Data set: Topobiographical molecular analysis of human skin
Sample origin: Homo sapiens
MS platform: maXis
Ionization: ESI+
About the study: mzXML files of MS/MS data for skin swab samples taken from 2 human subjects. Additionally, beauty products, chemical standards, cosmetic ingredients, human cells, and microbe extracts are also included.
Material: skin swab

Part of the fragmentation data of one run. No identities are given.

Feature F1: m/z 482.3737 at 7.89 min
102.067 <19.18>
133.085 <15.66>
177.111 <16.05>
243.153 <12.52>
254.139 <13.50>
348.720 <14.48>
351.197 <19.76>
473.856 <100.00>
474.356 <72.02>
474.856 <32.30>
476.332 <73.78>
476.834 <58.89>
477.335 <19.18>
482.367 <77.10>

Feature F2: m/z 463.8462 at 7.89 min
115.111 <35.21>
173.152 <50.98>
214.155 <25.66>
231.195 <21.72>
243.173 <24.67>
272.198 <34.86>
340.209 <33.23>
383.312 <99.02>
452.847 <36.84>
453.352 <27.29>
455.324 <100.00>
455.826 <54.30>
456.336 <20.73>
463.841 <61.18>

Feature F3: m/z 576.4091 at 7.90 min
283.176 <3.46>
287.143 <2.90>
311.294 <81.59>
312.297 <20.56>
313.296 <4.58>
567.890 <25.05>
568.392 <15.42>
568.893 <4.67>
569.390 <4.02>
570.367 <5.23>
570.865 <3.08>
571.370 <3.64>
573.395 <2.80>
576.401 <100.00>

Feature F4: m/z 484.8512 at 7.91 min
199.131 <14.86>
221.138 <18.02>
339.724 <19.36>
340.713 <18.91>
351.711 <21.17>
473.853 <100.00>
474.353 <49.10>
474.855 <23.42>
475.355 <16.66>
476.334 <84.21>
476.834 <56.74>
481.256 <25.22>
482.371 <50.43>
482.872 <65.76>

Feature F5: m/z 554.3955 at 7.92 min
99.042 <4.71>
111.042 <3.32>
133.086 <3.74>
311.293 <100.00>
312.297 <24.29>
471.369 <3.74>
545.875 <44.85>
546.378 <16.54>
546.878 <12.39>
547.381 <3.60>
548.352 <23.46>
548.856 <9.48>
554.389 <92.72>

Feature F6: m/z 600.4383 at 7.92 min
101.060 <6.33>
133.084 <14.18>
177.110 <5.86>
311.294 <91.11>
312.295 <16.30>
591.917 <14.77>
592.422 <9.38>
592.887 <3.99>
592.921 <5.63>
593.416 <7.03>
594.398 <4.22>
594.887 <6.10>
598.407 <6.57>
600.431 <100.00>

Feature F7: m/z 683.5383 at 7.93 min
117.092 <71.69>
133.083 <100.00>
155.178 <64.16>
177.114 <64.16>
219.131 <50.95>
265.167 <54.73>
283.268 <45.27>
313.306 <66.05>
353.231 <50.95>
358.335 <64.16>
459.281 <52.84>
639.498 <52.84>
640.511 <58.48>
679.467 <69.80>

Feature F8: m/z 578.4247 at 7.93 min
133.086 <4.53>
311.293 <56.69>
312.298 <17.30>
313.299 <2.93>
537.333 <2.49>
569.906 <21.44>
570.407 <11.66>
570.907 <6.52>
571.406 <2.38>
572.384 <2.65>
572.881 <3.54>
576.394 <3.15>
576.902 <2.38>
578.419 <100.00>

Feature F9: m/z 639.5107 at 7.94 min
131.067 <13.38>
133.085 <44.48>
161.115 <12.71>
177.109 <39.79>
221.138 <32.79>
225.252 <14.72>
265.157 <26.42>
313.310 <30.44>
357.332 <18.40>
358.340 <17.40>
397.244 <11.37>
415.249 <22.41>
595.472 <22.41>
639.501 <100.00>

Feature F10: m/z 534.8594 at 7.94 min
99.044 <5.88>
311.293 <100.00>
312.297 <22.95>
523.864 <22.18>
524.365 <15.62>
524.866 <10.13>
525.374 <4.72>
526.343 <31.35>
526.841 <16.49>
527.344 <6.08>
528.343 <3.86>
532.375 <33.47>
532.877 <18.80>
534.854 <65.09>

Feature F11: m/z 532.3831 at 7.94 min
177.109 <5.88>
311.293 <100.00>
312.296 <36.52>
435.217 <4.38>
523.859 <37.89>
524.366 <19.57>
524.868 <14.37>
525.375 <7.93>
526.341 <26.95>
526.839 <14.37>
527.338 <6.29>
529.401 <7.80>
530.275 <7.66>
532.376 <66.60>

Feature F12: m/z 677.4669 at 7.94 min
198.985 <5.44>
221.143 <4.31>
311.291 <4.53>
311.333 <5.22>
337.107 <11.79>
365.136 <20.41>
366.140 <6.81>
379.199 <4.99>
541.373 <5.22>
577.502 <4.99>
597.806 <5.90>
669.448 <4.53>
675.497 <8.62>
677.458 <100.00>

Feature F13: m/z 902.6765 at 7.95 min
173.155 <17.68>
191.166 <10.04>
231.195 <17.27>
289.234 <15.26>
521.403 <10.04>
532.491 <12.05>
681.457 <15.26>
820.573 <12.85>
820.625 <18.07>
885.656 <9.64>
886.657 <10.04>
887.670 <16.87>
894.261 <10.44>
902.671 <100.00>

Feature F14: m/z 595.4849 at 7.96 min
117.090 <9.36>
133.084 <58.35>
177.112 <32.47>
221.137 <22.91>
225.256 <11.76>
269.283 <11.95>
311.295 <19.32>
313.307 <20.32>
314.311 <10.36>
327.199 <13.15>
357.333 <12.95>
371.227 <29.49>
372.237 <9.56>
595.477 <100.00>

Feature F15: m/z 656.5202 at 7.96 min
133.087 <4.50>
175.130 <3.31>
177.110 <3.99>
221.136 <3.48>
265.162 <5.18>
283.256 <5.10>
311.284 <4.16>
313.306 <4.16>
358.268 <3.48>
415.255 <8.84>
639.504 <35.35>
640.509 <11.64>
641.510 <5.35>
656.530 <100.00>

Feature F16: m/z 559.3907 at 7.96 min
133.084 <7.43>
177.108 <4.24>
311.293 <100.00>
312.296 <31.64>
313.302 <9.00>
547.889 <12.66>
548.391 <15.53>
548.895 <8.74>
550.369 <10.31>
550.871 <6.33>
556.404 <29.88>
556.908 <67.92>
557.407 <19.43>
559.385 <46.44>

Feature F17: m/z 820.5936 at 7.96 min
109.099 <1.74>
276.169 <1.62>
339.329 <1.56>
529.286 <1.62>
549.337 <1.86>
569.328 <1.86>
617.404 <1.74>
623.357 <1.74>
799.602 <1.50>
800.609 <4.33>
816.633 <17.01>
817.638 <9.80>
818.644 <2.76>
820.584 <100.00>

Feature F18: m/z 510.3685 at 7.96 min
251.085 <6.50>
311.293 <50.24>
312.295 <10.55>
427.336 <100.00>
428.342 <52.88>
429.340 <13.18>
501.850 <24.95>
502.351 <7.73>
504.327 <21.26>
504.833 <12.13>
507.289 <10.19>
507.363 <10.02>
508.296 <23.02>
510.363 <20.91>

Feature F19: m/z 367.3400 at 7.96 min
95.085 <8.74>
109.099 <8.05>
131.085 <18.89>
133.097 <9.09>
135.113 <8.74>
140.985 <9.09>
141.075 <8.05>
142.078 <9.44>
145.105 <11.19>
159.117 <11.89>
219.207 <13.29>
227.176 <13.29>
255.211 <18.89>
365.133 <100.00>

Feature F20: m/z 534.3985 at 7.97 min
133.085 <8.69>
311.293 <100.00>
312.297 <19.35>
313.298 <4.65>
525.877 <33.54>
526.380 <27.88>
526.879 <9.09>
528.355 <12.54>
528.860 <8.80>
534.392 <77.49>

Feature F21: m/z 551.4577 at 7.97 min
127.147 <19.92>
133.084 <98.49>
135.098 <21.84>
177.110 <75.10>
221.136 <31.42>
225.255 <21.46>
311.293 <63.23>
312.299 <19.15>
313.309 <57.47>
314.320 <21.84>
327.201 <83.54>
357.333 <35.25>
427.339 <19.15>
551.453 <100.00>

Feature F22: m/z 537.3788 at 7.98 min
133.083 <4.21>
311.293 <100.00>
312.297 <26.51>
313.298 <5.18>
525.878 <15.42>
526.380 <14.12>
526.879 <4.53>
528.355 <14.99>
528.857 <8.25>
529.361 <6.74>
534.390 <29.32>
534.893 <25.88>
535.394 <12.02>
537.371 <35.08>

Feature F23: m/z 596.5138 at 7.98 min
175.136 <7.65>
177.110 <6.08>
283.259 <6.27>
311.291 <16.86>
313.312 <9.02>
350.223 <6.08>
357.338 <5.69>
371.219 <6.27>
427.334 <6.67>
515.385 <7.65>
551.453 <15.10>
552.458 <6.86>
553.453 <7.06>
596.509 <100.00>

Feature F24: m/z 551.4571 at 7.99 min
133.084 <46.70>
177.110 <32.59>
221.142 <22.91>
265.162 <24.23>
283.174 <23.35>
311.293 <57.28>
313.305 <25.12>
327.201 <43.60>
427.335 <34.79>
463.392 <19.38>
507.422 <100.00>
508.422 <25.56>
549.383 <15.86>
551.450 <43.16>

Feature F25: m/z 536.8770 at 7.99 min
109.102 <5.30>
133.086 <5.83>
221.141 <5.56>
311.292 <100.00>
312.296 <23.84>
525.879 <27.54>
526.378 <27.03>
526.876 <8.48>
528.358 <14.58>
528.857 <9.01>
531.885 <8.87>
534.390 <68.21>
534.894 <32.32>
536.870 <55.91>

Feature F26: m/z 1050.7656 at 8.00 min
109.099 <4.93>
133.091 <6.05>
251.040 <4.93>
311.292 <100.00>
312.297 <35.86>
314.301 <4.93>
461.271 <5.38>
529.274 <7.18>
543.239 <4.93>
604.733 <4.71>
628.354 <5.83>
919.588 <4.93>
1033.706 <6.50>
1048.725 <5.16>

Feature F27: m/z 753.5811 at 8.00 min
115.111 <33.25>
117.090 <37.33>
173.153 <53.12>
214.154 <30.37>
231.194 <38.04>
243.174 <29.42>
269.719 <28.96>
298.740 <18.18>
299.240 <20.34>
347.283 <16.50>
743.068 <27.76>
751.573 <58.59>
752.072 <100.00>
753.573 <22.25>

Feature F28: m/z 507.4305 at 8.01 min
133.084 <39.99>
177.111 <46.26>
195.119 <9.92>
221.137 <12.52>
239.148 <14.50>
283.174 <26.88>
311.293 <24.58>
312.296 <16.64>
313.307 <25.20>
357.334 <12.83>
427.338 <100.00>
428.343 <36.94>
463.399 <28.25>
507.423 <60.01>

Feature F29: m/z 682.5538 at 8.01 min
109.101 <3.03>
133.086 <3.23>
177.111 <4.74>
195.209 <2.63>
221.138 <6.92>
337.108 <3.16>
339.324 <3.16>
365.135 <3.75>
383.348 <5.40>
415.254 <4.48>
665.522 <38.31>
666.519 <9.35>
667.526 <5.14>
682.547 <100.00>

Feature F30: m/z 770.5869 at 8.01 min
133.085 <5.69>
177.115 <4.55>
221.131 <4.13>
306.194 <3.70>
456.818 <3.70>
529.275 <3.70>
547.831 <3.70>
691.426 <3.70>
753.569 <26.61>
754.574 <9.81>
755.583 <5.55>
756.572 <4.84>
768.045 <4.69>
770.597 <100.00>

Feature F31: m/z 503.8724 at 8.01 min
133.087 <8.91>
177.111 <15.10>
195.122 <12.13>
311.296 <27.47>
312.297 <9.90>
365.260 <10.15>
405.355 <100.00>
406.363 <20.79>
422.385 <49.51>
423.379 <11.88>
427.339 <83.64>
485.310 <8.42>
501.353 <56.93>
502.352 <29.44>

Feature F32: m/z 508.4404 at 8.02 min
133.085 <24.51>
177.110 <20.42>
221.136 <8.65>
225.256 <8.90>
239.148 <9.13>
283.171 <35.08>
311.291 <37.48>
312.293 <10.34>
313.311 <19.23>
357.336 <9.37>
427.336 <100.00>
428.341 <25.00>
463.401 <46.13>
464.402 <19.95>

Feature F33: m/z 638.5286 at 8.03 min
131.083 <6.52>
133.086 <11.23>
214.144 <5.26>
221.133 <6.34>
227.203 <5.80>
283.174 <10.33>
371.227 <6.88>
371.740 <6.16>
384.348 <5.62>
559.422 <5.26>
621.492 <54.54>
622.499 <13.59>
623.497 <10.51>
638.522 <100.00>

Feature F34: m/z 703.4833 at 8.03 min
101.096 <6.12>
112.087 <5.58>
141.051 <5.85>
168.110 <5.58>
173.148 <5.58>
203.169 <6.38>
233.175 <6.65>
243.109 <6.38>
321.386 <6.38>
337.106 <6.92>
365.136 <24.73>
432.265 <5.58>
700.542 <7.98>
703.476 <100.00>

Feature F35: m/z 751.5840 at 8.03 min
115.109 <13.06>
117.090 <6.12>
173.152 <11.87>
231.194 <3.01>
233.173 <5.57>
234.178 <4.20>
298.743 <3.29>
311.224 <4.57>
743.064 <8.58>
743.566 <4.20>
748.509 <3.11>
749.427 <5.11>
749.499 <4.11>
751.574 <100.00>

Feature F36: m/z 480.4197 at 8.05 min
115.110 <5.86>
117.090 <5.75>
133.086 <10.46>
173.154 <5.96>
175.130 <6.90>
177.108 <5.86>
231.194 <5.55>
239.147 <28.76>
311.297 <6.07>
313.306 <7.22>
347.282 <5.96>
463.398 <100.00>
464.400 <28.88>
465.409 <5.75>

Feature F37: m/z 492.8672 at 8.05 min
115.111 <18.65>
173.151 <51.37>
214.155 <17.83>
231.191 <30.27>
298.745 <18.38>
311.293 <24.87>
330.241 <15.14>
481.870 <55.42>
482.372 <38.92>
482.869 <15.94>
484.347 <52.15>
484.849 <37.84>
490.377 <22.97>
492.861 <100.00>

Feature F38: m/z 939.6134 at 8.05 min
117.090 <6.85>
227.206 <8.80>
239.151 <14.18>
311.290 <7.09>
466.423 <11.49>
471.368 <13.70>
472.366 <17.60>
546.367 <5.62>
551.311 <5.62>
551.341 <8.31>
573.305 <7.58>
795.528 <7.34>
937.635 <6.85>
939.601 <100.00>

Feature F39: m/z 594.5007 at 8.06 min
133.085 <16.10>
177.111 <12.34>
221.138 <7.98>
265.163 <4.78>
327.200 <14.56>
328.201 <5.34>
339.321 <6.96>
383.349 <4.44>
384.352 <3.50>
471.365 <3.80>
577.466 <76.56>
578.469 <35.01>
579.476 <6.23>
594.493 <100.00>

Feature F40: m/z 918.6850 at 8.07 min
227.196 <6.82>
256.962 <8.09>
311.293 <100.00>
312.297 <26.03>
313.298 <6.43>
321.926 <4.68>
342.916 <6.24>
565.959 <9.16>
573.298 <8.28>
657.969 <5.65>
677.981 <8.87>
789.993 <13.35>
915.639 <8.48>
918.674 <79.25>

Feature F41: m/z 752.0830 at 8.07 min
115.110 <2.94>
117.089 <6.08>
173.153 <14.58>
174.157 <3.48>
175.132 <6.15>
231.193 <4.34>
232.184 <2.87>
233.175 <7.22>
743.060 <7.02>
743.562 <3.54>
745.549 <4.41>
749.415 <4.14>
750.418 <2.94>
752.074 <100.00>

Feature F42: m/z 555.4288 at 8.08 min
111.118 <3.03>
134.091 <3.03>
257.249 <3.15>
311.292 <4.78>
363.242 <2.56>
372.063 <2.80>
471.371 <5.36>
472.313 <2.56>
472.364 <9.44>
473.366 <8.74>
474.376 <6.99>
535.444 <5.36>
553.369 <4.08>
555.421 <100.00>

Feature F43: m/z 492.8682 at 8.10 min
115.111 <32.98>
173.153 <69.87>
214.154 <28.78>
231.194 <22.60>
243.176 <25.95>
272.195 <15.78>
481.870 <71.53>
482.372 <44.24>
482.875 <13.68>
484.347 <99.51>
484.850 <73.05>
490.386 <26.17>
490.888 <18.20>
492.863 <100.00>

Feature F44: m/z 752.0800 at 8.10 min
115.112 <8.88>
117.089 <6.83>
173.152 <17.33>
175.131 <6.49>
231.200 <4.35>
233.174 <6.06>
743.048 <9.74>
743.566 <5.47>
748.535 <4.78>
749.411 <12.47>
750.413 <6.23>
750.476 <6.06>
750.519 <4.87>
752.074 <100.00>

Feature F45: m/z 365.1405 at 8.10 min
130.020 <20.87>
149.021 <100.00>
149.041 <18.27>
203.178 <19.14>

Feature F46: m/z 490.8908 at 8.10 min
115.111 <27.47>
173.152 <44.02>
214.154 <18.23>
231.194 <13.83>
233.174 <11.12>
243.176 <21.88>
272.197 <14.58>
301.216 <13.73>
481.869 <100.00>
482.368 <45.14>
484.347 <67.92>
484.847 <34.01>
485.353 <12.34>
490.884 <24.77>

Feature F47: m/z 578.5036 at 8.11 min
95.085 <10.89>
117.090 <8.25>
179.105 <7.26>
265.170 <7.92>
347.131 <8.58>
359.738 <8.58>
383.349 <9.57>
434.748 <8.25>
436.304 <8.25>
495.473 <12.21>
533.439 <17.82>
576.303 <9.24>
576.361 <7.59>
578.498 <100.00>

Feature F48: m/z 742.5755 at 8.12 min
115.111 <7.59>
117.090 <11.06>
173.153 <22.52>
214.153 <6.94>
231.193 <10.09>
269.719 <8.80>
270.221 <6.70>
289.236 <5.49>
298.737 <5.81>
311.293 <100.00>
312.296 <15.98>
725.535 <15.66>
726.539 <7.51>
742.567 <67.09>

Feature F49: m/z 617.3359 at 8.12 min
118.094 <4.57>
142.938 <5.85>
239.083 <7.13>
243.116 <6.40>
265.102 <4.75>
283.263 <8.04>
283.958 <5.30>
497.380 <8.96>
498.371 <4.21>
513.382 <4.75>
538.466 <12.43>
539.470 <6.03>
615.426 <5.48>
617.332 <100.00>

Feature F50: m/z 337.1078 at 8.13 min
119.086 <7.49>
254.074 <8.14>
337.104 <100.00>

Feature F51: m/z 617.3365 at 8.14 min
142.937 <10.00>
239.080 <4.88>
243.124 <4.40>
270.718 <3.09>
287.148 <3.33>
405.289 <4.28>
425.322 <4.52>
497.381 <5.47>
498.385 <4.52>
538.464 <18.09>
539.462 <11.31>
540.485 <3.69>
615.437 <3.09>
617.329 <100.00>

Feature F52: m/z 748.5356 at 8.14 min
115.109 <20.15>
117.091 <20.15>
133.084 <16.64>
173.153 <24.67>
175.130 <11.97>
231.192 <13.58>
291.212 <6.86>
311.294 <9.78>
312.294 <11.24>
743.064 <7.74>
744.564 <13.72>
745.543 <11.39>
746.045 <10.65>
748.525 <100.00>

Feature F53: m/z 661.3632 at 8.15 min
193.044 <3.47>
231.158 <3.27>
239.082 <3.77>
265.101 <5.16>
287.142 <4.46>
311.291 <4.27>
470.358 <3.67>
541.409 <15.48>
542.412 <4.46>
581.466 <3.37>
582.490 <4.36>
617.952 <3.07>
659.445 <5.95>
661.357 <100.00>

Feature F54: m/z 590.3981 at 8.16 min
133.082 <7.53>
177.110 <8.50>
283.175 <11.90>
309.178 <7.04>
339.326 <8.50>
423.295 <7.77>
493.408 <52.44>
494.409 <25.98>
495.409 <9.47>
510.435 <100.00>
511.438 <58.98>
515.392 <9.95>
544.365 <10.19>
577.461 <32.76>

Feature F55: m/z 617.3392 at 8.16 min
117.089 <26.37>
133.085 <32.98>
142.939 <28.57>
147.120 <25.27>
175.134 <27.47>
185.115 <26.37>
276.189 <27.47>
458.779 <26.37>
497.381 <27.47>
537.438 <100.00>
538.471 <61.55>
539.464 <30.78>
563.896 <38.48>
572.419 <52.74>

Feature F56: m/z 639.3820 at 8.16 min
133.087 <8.24>
177.110 <4.37>
311.296 <6.12>
312.307 <4.62>
515.387 <16.36>
516.402 <3.49>
559.417 <100.00>
560.420 <34.20>
561.430 <6.12>
562.427 <4.24>
563.899 <3.49>
594.432 <6.12>
621.485 <7.49>
622.500 <4.99>

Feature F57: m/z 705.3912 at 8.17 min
133.084 <4.53>
177.110 <7.59>
243.146 <4.21>
311.293 <4.95>
365.133 <16.54>
585.430 <24.66>
586.435 <9.38>
587.444 <5.16>
694.996 <5.58>
695.489 <10.53>
695.993 <5.06>
696.503 <5.90>
703.498 <40.99>
705.383 <100.00>

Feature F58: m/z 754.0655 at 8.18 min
115.110 <6.74>
117.089 <4.00>
173.152 <9.70>
175.132 <6.37>
197.119 <3.48>
214.150 <3.33>
231.195 <4.22>
743.057 <4.15>
743.564 <5.18>
750.410 <5.48>
751.416 <7.33>
751.572 <100.00>
752.072 <87.65>
752.411 <3.70>

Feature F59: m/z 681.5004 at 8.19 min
133.085 <19.70>
177.111 <9.11>
337.102 <20.45>
365.136 <32.35>
559.415 <35.69>
581.464 <12.63>
598.487 <49.27>
599.491 <18.03>
603.444 <100.00>
604.447 <31.42>
605.443 <10.22>
678.336 <13.76>
678.503 <9.67>
681.491 <94.78>

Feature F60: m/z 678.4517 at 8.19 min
337.103 <15.54>
342.341 <9.02>
365.133 <29.57>
366.138 <8.77>
371.221 <9.27>
547.351 <10.78>
581.459 <23.80>
582.494 <18.30>
598.487 <100.00>
599.495 <51.12>
603.441 <43.12>
672.989 <22.80>
673.494 <10.78>
675.446 <9.02>
